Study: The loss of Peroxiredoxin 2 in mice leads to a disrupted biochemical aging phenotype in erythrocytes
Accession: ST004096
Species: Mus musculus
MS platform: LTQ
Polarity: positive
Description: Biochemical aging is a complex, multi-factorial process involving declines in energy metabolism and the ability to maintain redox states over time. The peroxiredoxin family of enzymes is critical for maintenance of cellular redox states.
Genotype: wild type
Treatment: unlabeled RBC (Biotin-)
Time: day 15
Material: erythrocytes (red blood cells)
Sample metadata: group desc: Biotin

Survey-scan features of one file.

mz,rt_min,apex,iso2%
613.3,5.05,1.1e4,-
561.4,5.06,6.7e4,-
649.5,5.06,6.3e4,-
686.3,5.06,4.7e4,-
556.2,5.06,4.7e4,-
828.2,5.06,4.4e4,-
214.2,5.06,4.0e4,-
693.6,5.06,3.8e4,-
807.4,5.06,3.8e4,-
688.3,5.06,3.6e4,-
827.4,5.06,2.8e4,-
496.0,5.06,2.2e4,-
490.4,5.06,2.1e4,-
590.2,5.06,1.9e4,-
722.4,5.06,1.8e4,-
513.4,5.06,1.7e4,-
491.4,5.06,1.6e4,-
602.4,5.06,1.6e4,-
626.8,5.06,1.3e4,-
482.2,5.06,1.3e4,-
583.3,5.06,1.3e4,-
472.3,5.06,1.2e4,-
527.0,5.06,1.1e4,-
657.9,5.06,1.1e4,-
580.4,5.06,1.1e4,-
367.5,5.07,2.3e4,-
514.3,5.07,1.3e4,-
572.3,5.07,1.0e4,-
412.3,5.07,6.5e4,-
308.2,5.07,2.0e4,-
480.4,5.07,1.0e4,-
237.2,5.08,7.7e4,-
489.4,5.08,3.7e4,-
294.2,5.08,3.5e4,-
238.2,5.08,2.5e4,-
708.1,5.08,1.7e4,-
436.1,5.09,4.1e4,-
737.7,5.09,3.3e4,-
716.3,5.09,2.8e4,-
717.4,5.09,2.6e4,-
287.2,5.09,2.5e4,-
804.8,5.09,2.3e4,-
706.2,5.09,1.7e4,-
695.6,5.09,1.6e4,-
756.7,5.09,1.4e4,-
731.0,5.09,1.2e4,-
404.4,5.09,1.2e4,-
545.4,5.09,1.1e4,-
149.2,5.09,7.6e4,-
854.7,5.09,7.0e4,20
460.2,5.09,5.8e4,-
415.3,5.09,5.4e4,-
847.9,5.09,4.5e4,-
453.3,5.09,4.2e4,-
586.1,5.09,3.8e4,-
558.3,5.09,3.8e4,-
563.5,5.09,3.1e4,-
461.2,5.09,2.9e4,-
515.2,5.09,2.3e4,-
473.4,5.09,2.2e4,-
523.0,5.09,2.0e4,-
645.4,5.09,1.7e4,-
446.2,5.10,8.5e4,-
830.4,5.10,5.1e4,-
235.1,5.10,3.4e4,-
866.7,5.10,2.8e4,-
830.9,5.10,2.5e4,-
544.1,5.10,2.1e4,-
740.6,5.10,1.9e4,-
536.5,5.10,1.5e4,-
530.4,5.10,1.4e4,-
570.2,5.10,1.4e4,-
494.5,5.10,1.2e4,-
452.0,5.10,1.0e4,-
813.2,5.11,6.2e4,-
295.2,5.11,4.3e4,-
270.2,5.11,3.6e4,-
575.5,5.11,2.7e4,-
646.4,5.11,2.5e4,-
504.3,5.11,2.1e4,-
296.2,5.11,1.9e4,-
154.1,5.11,1.5e4,-
529.0,5.11,1.2e4,-
711.4,5.11,1.1e4,-
422.2,5.11,7.8e4,-
330.1,5.11,7.1e4,-
309.4,5.11,3.9e4,-
459.2,5.11,3.8e4,-
614.2,5.11,2.8e4,-
134.5,5.11,2.7e4,-
825.3,5.11,2.5e4,-
604.2,5.11,2.2e4,-
751.6,5.11,2.1e4,-
833.8,5.11,1.9e4,-
797.6,5.11,1.7e4,-
469.2,5.11,1.7e4,-
371.3,5.11,1.6e4,-
465.7,5.11,1.4e4,-
399.3,5.12,6.5e4,-
423.3,5.12,6.3e4,-
